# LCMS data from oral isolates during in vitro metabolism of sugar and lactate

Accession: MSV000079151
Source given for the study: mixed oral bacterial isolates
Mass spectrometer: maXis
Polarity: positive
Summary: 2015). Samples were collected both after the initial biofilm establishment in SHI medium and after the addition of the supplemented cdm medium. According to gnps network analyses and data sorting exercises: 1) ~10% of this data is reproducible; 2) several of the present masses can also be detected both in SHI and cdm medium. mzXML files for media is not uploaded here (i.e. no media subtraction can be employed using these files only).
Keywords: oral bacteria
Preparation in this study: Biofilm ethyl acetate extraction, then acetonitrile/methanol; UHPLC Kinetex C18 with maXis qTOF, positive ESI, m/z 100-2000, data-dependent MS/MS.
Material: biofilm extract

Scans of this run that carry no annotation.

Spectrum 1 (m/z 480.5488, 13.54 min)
strong (>30%): 480.549
medium (5-30%): 478.330 446.301 441.287 436.334 396.014 364.903 270.934 242.297 216.929 161.128
weak (<5%): 451.826 352.902 344.939 274.892 258.270 256.291 228.264

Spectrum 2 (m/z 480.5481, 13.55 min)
strong (>30%): 480.550
medium (5-30%): 478.341 443.292 441.292 437.358 410.372 347.190 344.873 313.105 308.302 275.929 270.315 258.827 256.297 255.282 247.016 218.920 189.126

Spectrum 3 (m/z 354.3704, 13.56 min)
strong (>30%): 354.374
medium (5-30%): 352.357 313.165 312.321 288.919 264.279 263.196 239.233 226.951 216.922 200.948 184.072 158.963 150.126 135.002 127.110 102.088
weak (<5%): 132.986

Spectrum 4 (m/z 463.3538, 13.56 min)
strong (>30%): 463.353
medium (5-30%): 461.343 453.312 451.847 404.150 391.244 378.415 336.932 326.893 270.979 260.944 243.944 243.124 202.993 192.969 158.963 150.131 135.002

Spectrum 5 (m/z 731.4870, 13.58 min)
strong (>30%): 687.441 686.438
medium (5-30%): 731.493 729.560 729.482 728.961 728.570 728.472 727.458 689.441 688.437 686.806 686.287 685.430 669.280 664.462 422.760 184.074

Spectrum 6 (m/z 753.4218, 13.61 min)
strong (>30%): 686.437 685.434
medium (5-30%): 751.549 750.531 688.460 687.531 687.442 664.300 556.858 419.766 398.930 358.201 218.924 216.919 176.857 158.963 151.130 109.100

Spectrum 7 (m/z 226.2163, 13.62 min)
strong (>30%): 226.216
medium (5-30%): 211.120 200.974 186.103 185.205 184.983 175.143 167.140 165.170 161.973 158.962 142.163 137.964 126.967 115.965 114.958
weak (<5%): 224.199

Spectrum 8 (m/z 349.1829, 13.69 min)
strong (>30%): 349.182
medium (5-30%): 347.249 333.150 291.930 135.006 129.992
weak (<5%): 347.160

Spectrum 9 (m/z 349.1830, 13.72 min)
strong (>30%): 349.183
medium (5-30%): 347.219 347.175 335.297 333.147 319.120 297.053 265.956 260.109 184.072 164.138 145.964 135.001 129.985 90.974
weak (<5%): 311.129

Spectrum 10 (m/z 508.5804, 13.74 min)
strong (>30%): 508.580
medium (5-30%): 505.362 504.331 471.232 469.337 466.500 441.293 382.324 372.961 333.907 287.307 258.273 256.291 243.289 200.952 175.958 171.058 90.976

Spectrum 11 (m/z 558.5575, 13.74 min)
strong (>30%): 558.557
medium (5-30%): 556.469 515.013 423.063 420.888 354.901 352.895 294.941 289.088 226.950 217.109 208.138 192.938 152.145 134.998 109.102 107.089 95.080

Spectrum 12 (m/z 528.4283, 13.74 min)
strong (>30%): 528.433
medium (5-30%): 526.608 526.239 488.479 481.517 480.516 462.990 458.432 452.812 336.925 333.910 310.939 270.976 257.260 226.950 190.923 129.989 123.113

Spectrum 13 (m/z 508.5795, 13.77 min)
strong (>30%): 508.581
medium (5-30%): 470.433 353.912 315.161 282.312 270.321 249.921 216.923 135.006
weak (<5%): 467.515 418.963 315.006 285.344 265.954 256.293 229.107 226.948 218.930

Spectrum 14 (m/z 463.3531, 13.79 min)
strong (>30%): 463.350 461.344
medium (5-30%): 460.468 405.348 402.189 401.247 396.058 346.905 345.235 270.980 242.278 242.250 226.948 200.957 191.066 190.967 174.013 135.000

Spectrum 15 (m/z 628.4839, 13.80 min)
strong (>30%): 561.507 560.499 150.127
medium (5-30%): 586.420 560.595 483.963 420.868 367.062 362.920 342.206 340.203 323.197 270.981 243.941 158.968 151.130 144.085 106.965

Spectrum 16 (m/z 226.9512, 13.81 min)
strong (>30%): 225.208 224.874 213.144 211.120 210.124 208.170 199.125 184.207 167.144 161.973 158.963 143.958 142.156 129.147 116.968 115.056 109.102 90.978

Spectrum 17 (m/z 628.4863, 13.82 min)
strong (>30%): 560.499 150.127
medium (5-30%): 563.519 563.465 562.513 561.507 495.342 420.892 341.203 325.181 287.203 281.147 270.970 270.233 228.105 216.920 185.130 184.900

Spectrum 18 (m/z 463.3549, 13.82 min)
strong (>30%): 463.355 226.950
medium (5-30%): 461.339 461.280 460.340 393.207 362.940 307.241 289.044 270.981 260.945 216.920 200.949 195.104 135.002 133.078 107.962 90.973

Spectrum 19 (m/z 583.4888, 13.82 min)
strong (>30%): 583.489
medium (5-30%): 580.662 544.554 538.536 536.575 518.507 430.913 362.929 311.927 282.280 270.978 245.978 244.974 244.949 226.948 158.961 150.131 135.004

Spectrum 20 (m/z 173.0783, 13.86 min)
strong (>30%): 173.078
medium (5-30%): 160.112 160.094 158.103 156.073 148.111 135.101 92.054

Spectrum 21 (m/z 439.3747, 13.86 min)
strong (>30%): 439.374
weak (<5%): 437.786 437.490 437.365 437.253 437.224 436.317 419.321 403.230 381.029 380.140 379.325 375.255 372.369 369.192 226.964 226.943 177.052

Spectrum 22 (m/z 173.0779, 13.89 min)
strong (>30%): 173.077
medium (5-30%): 160.096 159.108 159.091 156.075 150.981 148.116 146.101 145.090
weak (<5%): 158.094

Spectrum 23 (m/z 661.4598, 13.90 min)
strong (>30%): 661.460 659.570 591.490 150.127
medium (5-30%): 659.599 659.532 658.611 658.510 629.407 592.526 430.916 375.217 292.311 265.189 264.263 235.911 192.913 122.068

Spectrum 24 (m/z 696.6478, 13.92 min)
strong (>30%): 696.654 311.295
medium (5-30%): 693.483 630.227 561.442 439.295 430.893 408.270 387.231 367.897 312.303 226.950 218.921 190.920 164.013 158.966 150.163 150.129

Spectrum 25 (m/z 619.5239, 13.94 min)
strong (>30%): 619.520 617.511 616.493 613.586 558.016 540.003 498.017 493.996 475.990 455.979 415.977 393.966 373.996 353.959 339.238 331.953 265.945 137.110

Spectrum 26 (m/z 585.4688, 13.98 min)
strong (>30%): 585.470
medium (5-30%): 583.481 583.447 582.448 478.871 331.185 293.869 283.210 281.157 270.971 260.961 243.943 227.964 226.953 215.031 157.102 150.126 136.117

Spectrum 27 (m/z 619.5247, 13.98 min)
strong (>30%): 619.519 617.496 540.012 475.991 455.986 413.966 394.971 334.948 333.947 308.939 290.263 285.960 266.991 247.930 226.953 165.083 149.951 129.983

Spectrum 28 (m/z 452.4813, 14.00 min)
strong (>30%): 452.482
medium (5-30%): 413.274 364.968 337.846 325.929 315.001 282.283 270.976 270.295 259.923 257.267 247.019 228.236 218.918 158.961 150.124 135.004 132.988

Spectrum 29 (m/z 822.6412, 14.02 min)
strong (>30%): 822.642
medium (5-30%): 820.517 688.625 669.949 619.922 583.032 540.890 464.894 294.941 287.969 287.011 230.248 202.993 197.975 164.136 158.963 145.959 135.001

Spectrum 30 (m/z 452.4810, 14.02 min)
strong (>30%): 452.483
medium (5-30%): 450.326 432.353 409.236 382.305 337.850 256.261 229.237 228.233 200.196 135.023
weak (<5%): 450.296 413.284 353.000 349.851 310.322 282.835 150.121

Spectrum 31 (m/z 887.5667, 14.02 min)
strong (>30%): 887.572
medium (5-30%): 885.681 823.642 822.636 821.612 748.564 725.525 660.365 631.320 603.311 520.271 515.908 469.264 464.907 294.937 226.950 158.961 135.002

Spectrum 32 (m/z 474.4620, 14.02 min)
strong (>30%): 474.463 270.977
medium (5-30%): 472.494 472.330 435.333 432.970 392.951 355.003 338.941 336.931 269.991 238.221 226.947 200.955 180.101 155.021 150.124 135.001

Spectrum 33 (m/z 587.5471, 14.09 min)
strong (>30%): 587.544
medium (5-30%): 585.472 584.510 584.450 454.873 369.892 352.901 315.004 306.192 301.132 296.913 270.966 261.137 218.915 214.961 200.954 150.127 135.001

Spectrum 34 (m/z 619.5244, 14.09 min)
strong (>30%): 619.523 617.511 558.013 540.006 477.992 270.986
medium (5-30%): 615.569 578.624 558.536 485.268 479.001 475.984 413.967 350.938 327.959 248.971 208.977 189.137

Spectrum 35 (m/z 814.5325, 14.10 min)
strong (>30%): 814.534 150.126
medium (5-30%): 811.604 810.532 700.476 688.606 651.899 605.395 509.388 355.074 338.966 310.000 270.981 265.967 219.094 184.073 135.101 113.134

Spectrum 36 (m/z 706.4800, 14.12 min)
strong (>30%): 706.478
medium (5-30%): 704.833 704.548 571.912 521.356 502.967 498.905 495.270 479.890 438.274 430.905 388.854 346.979 226.952 202.993 202.053 184.070 135.003

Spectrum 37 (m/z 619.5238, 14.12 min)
strong (>30%): 617.506 617.414 581.461 540.001 477.993 393.967 373.974
medium (5-30%): 617.565 616.604 550.564 415.979 413.980 362.303 331.960 314.946 289.942 256.932 173.082

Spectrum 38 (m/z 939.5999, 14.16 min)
strong (>30%): 939.595
medium (5-30%): 937.024 923.088 757.607 704.579 688.627 659.354 640.492 472.368 404.915 354.167 352.891 321.235 278.969 270.978 265.964 200.957 158.960

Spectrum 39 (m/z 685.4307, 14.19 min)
strong (>30%): 685.435 682.560 620.568 619.521 617.506 479.969 465.907 430.315 326.271 317.203 271.990 270.996 269.109 243.938 226.948 175.958 150.136 129.994

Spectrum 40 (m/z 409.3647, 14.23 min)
strong (>30%): 409.366
medium (5-30%): 407.330 405.420 340.357 305.093 293.228 284.248 283.241 271.987 270.977 264.263 256.964 256.208 217.161 216.926 150.126 136.004 135.002

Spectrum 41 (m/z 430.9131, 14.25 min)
strong (>30%): 226.950
medium (5-30%): 429.323 393.345 371.241 363.930 362.930 296.940 289.102 242.842 237.301 236.841 227.953 166.087 158.984 158.962 121.100 119.083
weak (<5%): 294.938

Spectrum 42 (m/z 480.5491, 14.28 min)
strong (>30%): 480.550
medium (5-30%): 477.487 464.521 435.259 433.778 432.945 380.168 343.219 338.245 310.999 309.947 285.301 284.921 270.983 259.119 254.288 172.122 156.980

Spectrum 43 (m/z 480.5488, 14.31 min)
strong (>30%): 480.550
medium (5-30%): 478.540 478.339 411.094 297.912 287.939 276.949 275.011 217.105 207.077 198.106 173.082 136.112 135.004
weak (<5%): 478.101 441.279 190.920

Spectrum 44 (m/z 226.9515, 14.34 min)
strong (>30%): 225.136 208.166 199.127 185.116 185.097 184.205 167.146 158.961 128.140 123.114 97.099
medium (5-30%): 211.135 198.115 174.222 160.919

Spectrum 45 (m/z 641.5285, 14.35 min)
strong (>30%): 641.529 599.478
medium (5-30%): 639.519 638.610 600.986 510.570 437.195 359.218 326.900 312.295 284.259 177.053 150.124 149.024 136.108 135.113 135.000 132.986

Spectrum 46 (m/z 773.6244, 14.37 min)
strong (>30%): 773.625 226.951
medium (5-30%): 771.604 771.487 735.002 641.881 566.900 519.363 491.923 489.350 470.947 467.365 270.979 216.926 158.966 151.130 150.126 123.117

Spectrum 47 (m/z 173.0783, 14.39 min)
strong (>30%): 173.078
medium (5-30%): 171.103 170.091 160.969 160.097 158.974 158.097 145.073 135.103 134.092 121.078

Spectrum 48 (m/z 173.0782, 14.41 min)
strong (>30%): 173.078
medium (5-30%): 160.096 159.092 148.974 144.082 135.100
weak (<5%): 150.973

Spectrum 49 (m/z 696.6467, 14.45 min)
strong (>30%): 696.649 311.293
medium (5-30%): 694.625 641.432 567.480 560.956 427.263 422.889 354.901 318.868 312.293 270.971 226.960 218.926 200.945 164.141 158.968 150.128
